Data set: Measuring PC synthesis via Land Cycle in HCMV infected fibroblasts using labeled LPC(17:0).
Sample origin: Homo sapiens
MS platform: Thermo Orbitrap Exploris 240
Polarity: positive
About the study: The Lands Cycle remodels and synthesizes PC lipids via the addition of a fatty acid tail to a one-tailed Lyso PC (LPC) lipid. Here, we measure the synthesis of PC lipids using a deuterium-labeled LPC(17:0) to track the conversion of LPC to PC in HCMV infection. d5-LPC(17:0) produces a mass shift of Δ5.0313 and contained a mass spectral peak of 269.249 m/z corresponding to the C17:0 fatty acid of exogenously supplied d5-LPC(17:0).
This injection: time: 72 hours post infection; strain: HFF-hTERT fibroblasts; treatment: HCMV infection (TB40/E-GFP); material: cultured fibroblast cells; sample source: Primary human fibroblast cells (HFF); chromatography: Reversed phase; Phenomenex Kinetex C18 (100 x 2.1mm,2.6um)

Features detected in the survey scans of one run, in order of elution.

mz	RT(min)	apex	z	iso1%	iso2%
925.5781	7.19	6.4e5	1	65	-
848.5396	7.19	5.5e5	1	59	-
1516.1291	7.20	8.0e5	-	-	-
821.5861	7.20	7.6e5	-	-	-
913.5771	7.20	7.5e5	1	57	-
1522.1661	7.20	6.9e5	-	-	-
804.5534	7.20	5.9e5	-	-	-
904.5980	7.20	3.9e5	-	-	-
783.0671	7.20	3.0e5	-	-	-
853.5695	7.22	4.0e5	-	-	-
837.6163	7.23	7.7e5	1	47	-
685.2036	7.23	7.5e5	-	-	-
702.5430	7.23	5.1e5	-	-	-
1357.8325	7.23	4.4e5	1	91	-
766.5721	7.24	8.4e5	-	-	-
1517.1343	7.24	7.0e5	-	-	-
705.5618	7.24	6.7e5	-	-	-
1450.0848	7.24	6.4e5	-	-	-
1454.9088	7.24	6.2e5	1	68	-
563.5033	7.24	5.6e5	-	-	-
611.1845	7.24	4.7e5	-	-	-
968.6359	7.24	3.4e5	-	-	-
962.6775	7.25	6.7e5	-	-	-
813.5459	7.25	6.2e5	-	-	-
1479.1164	7.25	5.8e5	-	-	-
1463.0844	7.25	5.6e5	-	-	-
493.4084	7.25	3.8e5	-	-	-
1455.1161	7.26	5.2e5	-	-	-
615.5380	7.26	3.6e5	-	-	-
836.5420	7.27	7.0e5	1	62	-
830.5675	7.27	5.1e5	-	-	-
281.0512	7.28	9.0e5	-	-	-
415.0366	7.28	8.5e5	-	-	-
788.5187	7.28	7.6e5	-	-	-
1502.1928	7.29	1.1e6	1	78	-
1514.1931	7.29	5.7e5	-	-	-
897.6254	7.29	4.4e5	-	-	-
705.5627	7.30	5.4e5	-	-	-
795.5938	7.30	4.9e5	-	-	-
714.5422	7.30	3.4e5	-	-	-
710.5925	7.31	5.9e5	-	-	-
896.6230	7.31	4.6e5	-	-	-
619.5655	7.31	3.1e5	-	-	-
1494.1375	7.32	1.1e6	-	-	-
532.5088	7.32	8.2e5	-	-	-
358.2013	7.32	7.7e5	-	-	-
1499.0889	7.32	6.0e5	-	-	-
771.0678	7.32	5.4e5	-	-	-
1509.0800	7.33	4.4e5	-	-	-
1476.1012	7.34	8.8e5	1	117	60
550.5188	7.34	5.9e5	-	-	-
841.5723	7.34	5.5e5	-	-	-
1484.1448	7.34	4.4e5	-	-	-
589.5190	7.35	9.9e5	1	42	-
1482.1357	7.35	9.0e5	-	-	-
1277.8461	7.35	8.5e5	1	99	-
392.2878	7.35	6.5e5	-	-	-
1515.1125	7.35	6.0e5	-	-	-
800.5194	7.35	5.4e5	-	-	-
1466.1037	7.35	4.9e5	-	-	-
1511.0906	7.35	4.8e5	-	-	-
600.5195	7.36	1.1e6	1	48	-
1528.2109	7.36	8.8e5	-	-	-
502.2926	7.36	8.6e5	-	-	-
1489.1014	7.36	7.5e5	-	-	-
1529.1275	7.36	7.0e5	1	132	-
394.2225	7.36	6.6e5	-	-	-
1106.7564	7.36	6.3e5	1	59	-
1460.0700	7.36	6.1e5	1	120	-
692.5226	7.36	5.7e5	-	-	-
675.5147	7.36	5.3e5	-	-	-
793.5583	7.37	6.3e5	-	-	-
541.4462	7.37	5.7e5	-	-	-
862.5545	7.37	5.4e5	-	-	-
1521.0907	7.37	4.0e5	-	-	-
1524.0999	7.38	6.8e5	1	74	-
847.6000	7.38	6.7e5	-	-	-
370.3033	7.39	1.1e6	-	-	-
770.5090	7.39	1.0e6	-	-	-
610.1841	7.39	7.7e5	-	-	-
564.4313	7.39	7.4e5	-	-	-
338.3419	7.39	5.9e5	-	-	-
840.5754	7.39	4.8e5	-	-	-
934.6374	7.40	1.0e6	-	-	-
425.3627	7.40	8.0e5	-	-	-
1484.0704	7.40	6.2e5	-	-	-
757.6222	7.41	1.1e6	-	-	-
413.3781	7.42	9.0e5	-	-	-
1527.1202	7.42	8.7e5	-	-	-
743.5780	7.42	7.2e5	-	-	-
679.5983	7.42	6.4e5	-	-	-
674.5106	7.43	7.6e5	-	-	-
686.2014	7.43	4.5e5	-	-	-
700.5272	7.45	1.1e6	-	-	-
742.5748	7.46	1.1e6	-	-	-
780.5888	7.46	1.1e6	-	-	-
681.4830	7.47	1.1e6	-	-	-
820.6430	7.47	9.3e5	-	-	-
783.6347	7.47	8.0e5	-	-	-
1500.1009	7.50	6.7e5	1	115	-
1515.1458	7.52	9.0e5	-	-	-
1454.1428	7.52	8.1e5	-	-	-
1542.1470	7.52	7.4e5	-	-	-
1287.8262	7.53	1.2e6	-	-	-
565.5660	7.56	1.2e6	-	-	-
603.5346	7.57	9.3e5	-	-	-
788.1018	7.57	8.7e5	-	-	-
1572.1939	7.57	7.9e5	-	-	-
1291.8607	7.57	7.8e5	1	92	-
1488.1010	7.57	6.4e5	1	115	-
703.5752	7.57	6.1e5	-	-	-
1557.2452	7.58	9.6e5	-	-	-
787.0991	7.58	8.0e5	-	-	-
820.5845	7.59	1.0e6	-	-	-
785.0849	7.60	1.0e6	-	-	-
798.0902	7.60	8.0e5	-	-	-
1514.1984	7.60	8.0e5	-	-	-
1574.1992	7.60	6.7e5	1	96	-
394.2227	7.60	5.9e5	-	-	-
1554.1450	7.61	9.2e5	1	83	71
1528.1342	7.61	8.1e5	-	-	-
776.5594	7.61	7.8e5	-	-	-
1552.1321	7.61	6.3e5	-	-	-
736.5253	7.61	5.9e5	-	-	-
493.4080	7.61	5.3e5	-	-	-
1523.1125	7.61	5.2e5	-	-	-
418.2587	7.61	4.4e5	-	-	-
819.6099	7.63	7.4e5	-	-	-
676.5270	7.64	3.8e5	-	-	-
1267.8610	7.64	3.6e5	-	-	-
832.5825	7.65	5.8e5	-	-	-
806.5701	7.65	4.9e5	-	-	-
771.6373	7.66	9.3e5	-	-	-
466.2928	7.66	3.4e5	-	-	-
1515.1224	7.67	5.9e5	-	-	-
653.6551	7.68	1.1e6	-	-	-
1518.1591	7.68	9.4e5	1	82	-
574.5167	7.68	8.2e5	-	-	-
809.6531	7.69	1.1e6	-	-	-
778.5358	7.69	1.0e6	-	-	-
1497.1639	7.69	8.6e5	-	-	-
735.5995	7.69	6.3e5	-	-	-
1543.1514	7.69	4.8e5	-	-	-
1464.1008	7.70	1.1e6	1	118	79
744.6338	7.70	4.5e5	-	-	-
1534.1688	7.71	1.1e6	1	113	85
820.6202	7.71	1.1e6	1	73	-
1469.1327	7.71	9.8e5	-	-	-
596.5665	7.71	9.2e5	-	-	-
1560.1907	7.71	9.0e5	-	-	-
1523.1797	7.71	8.2e5	-	-	-
1516.2133	7.71	7.1e5	-	-	-
1527.1386	7.71	6.1e5	-	-	-
1493.1346	7.71	6.0e5	1	79	-
1561.1955	7.74	9.4e5	1	68	-
1541.2167	7.74	9.3e5	-	-	-
788.1061	7.74	8.8e5	-	-	-
1476.1349	7.75	1.2e6	-	-	-
1533.1637	7.75	1.1e6	-	-	-
1544.2435	7.75	1.1e6	1	106	-
823.6698	7.75	1.0e6	-	-	-
1500.1351	7.75	9.4e5	-	-	-
1151.8141	7.75	8.2e5	1	68	-
1537.1913	7.75	8.1e5	-	-	-
624.6398	7.75	7.3e5	-	-	-
791.1232	7.75	7.1e5	-	-	-
1579.2376	7.75	6.4e5	-	-	-
1572.1891	7.75	4.4e5	-	-	-
841.6482	7.76	8.8e5	-	-	-
530.4413	7.76	8.7e5	-	-	-
807.6112	7.76	7.2e5	-	-	-
1502.1463	7.76	4.8e5	1	129	96
817.5879	7.77	8.8e5	1	66	-
802.1152	7.77	6.3e5	-	-	-
684.6130	7.78	8.4e5	-	-	-
703.5731	7.78	3.6e5	-	-	-
453.3935	7.79	1.0e6	-	-	-
869.6010	7.79	8.9e5	-	-	-
800.1011	7.79	6.6e5	-	-	-
1554.1485	7.79	4.6e5	-	-	-
719.6052	7.79	4.0e5	-	-	-
619.4911	7.80	9.3e5	-	-	-
799.0999	7.80	7.7e5	-	-	-
1194.8181	7.82	5.6e5	1	107	-
1538.2000	7.82	3.8e5	-	-	-
502.2926	7.82	2.9e5	-	-	-
570.5088	7.84	4.4e5	-	-	-
806.5697	7.84	3.9e5	-	-	-
576.5326	7.85	9.5e5	1	35	-
536.5398	7.85	6.5e5	-	-	-
1349.8649	7.85	3.4e5	-	-	-
535.4720	7.85	2.9e5	-	-	-
655.6710	7.86	9.9e5	1	49	-
1110.7875	7.86	8.4e5	1	59	-
798.5405	7.86	5.3e5	1	43	-
1132.7694	7.86	4.8e5	1	61	-
600.5196	7.86	3.6e5	-	-	-
820.5851	7.86	3.4e5	-	-	-
582.5089	7.86	2.1e5	-	-	-
750.5409	7.87	1.1e6	1	60	-
